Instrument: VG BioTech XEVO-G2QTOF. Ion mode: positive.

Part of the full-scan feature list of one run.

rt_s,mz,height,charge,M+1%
230,189.127,1.3e3,-,-
230,301.624,6.3e2,-,-
230,652.234,4.9e2,-,-
231,624.281,8.4e2,-,-
231,446.179,7.4e2,-,-
231,571.221,4.3e2,-,-
231,666.222,7.1e2,1,40
231,631.204,7.9e2,-,-
231,189.127,1.4e3,-,-
231,602.240,1.0e3,-,-
231,208.141,8.9e2,-,-
231,678.216,6.4e2,-,-
231,432.263,5.9e2,-,-
231,624.259,4.8e2,-,-
231,227.117,9.9e2,2,26
231,285.131,6.8e2,-,-
231,388.201,5.7e2,-,-
231,355.100,5.3e2,-,-
231,1036.391,9.3e2,-,-
231,664.208,7.3e2,-,-
231,369.191,6.3e2,-,-
231,604.271,4.5e2,-,-
231,534.281,6.0e2,-,-
231,179.141,4.7e2,-,-
231,572.264,4.2e2,-,-
231,154.161,4.5e2,-,-
232,517.133,5.7e2,-,-
232,1181.465,1.3e3,1,45
232,371.147,5.0e2,-,-
232,446.181,4.9e2,-,-
232,678.228,5.3e2,-,-
232,355.159,4.7e2,-,-
232,652.196,5.3e2,-,-
232,980.407,4.2e2,-,-
232,623.274,1.2e3,-,-
232,631.201,1.2e3,-,-
232,572.274,5.1e2,-,-
232,1037.415,8.1e2,-,-
232,604.237,6.4e2,-,-
232,1093.387,6.3e2,1,92
232,387.196,1.1e3,-,-
232,533.204,6.1e2,-,-
232,227.120,4.7e2,-,-
232,1360.492,4.7e2,-,-
232,1361.471,5.5e2,-,-
232,208.137,4.7e2,-,-
233,1295.368,8.8e2,-,-
233,1164.329,4.4e2,-,-
233,1042.407,7.2e2,-,-
233,1002.308,6.2e2,1,53
233,633.203,9.3e2,-,-
233,1037.435,5.2e2,-,-
233,631.177,4.6e2,-,-
233,1112.462,4.4e2,-,-
233,1360.452,5.2e2,-,-
233,1038.423,4.6e2,-,-
233,572.280,4.5e2,-,-
233,631.209,8.8e2,-,-
233,777.274,5.1e2,1,40
233,1297.443,8.1e2,-,-
233,1297.396,5.1e2,1,87
233,1017.297,6.9e2,1,56
234,777.249,1.0e3,-,-
234,1124.413,6.3e2,-,-
234,516.191,4.3e2,1,39
234,189.127,7.1e2,-,-
234,625.285,5.0e2,-,-
234,1258.336,9.2e2,-,-
234,968.335,8.7e2,-,-
234,1296.399,7.7e2,-,-
234,1182.364,5.0e2,-,-
234,1017.327,1.2e3,-,-
234,1017.344,7.0e2,1,73
234,969.360,5.0e2,-,-
234,652.224,7.4e2,1,35
234,969.340,4.2e2,-,-
234,968.371,6.7e2,-,-
234,1124.403,1.2e3,-,-
234,182.081,1.1e3,1,13
235,514.147,5.2e2,1,44
235,889.287,4.7e2,-,-
235,627.190,6.3e2,-,-
235,588.272,7.2e2,-,-
235,613.171,6.6e2,-,-
235,579.189,4.8e2,-,-
235,633.210,1.0e3,-,-
235,624.310,8.2e2,-,-
235,164.071,4.3e2,-,-
235,225.168,1.3e3,-,-
235,588.264,6.5e2,1,51
235,631.199,4.5e2,-,-
235,1123.400,9.6e2,-,-
235,429.173,7.0e2,1,30
235,606.270,6.1e2,-,-
235,1181.466,1.1e3,1,43
235,767.308,7.1e2,-,-
235,625.296,5.8e2,-,-
235,579.202,4.7e2,-,-
236,768.320,8.6e2,1,52
236,535.144,4.3e2,-,-
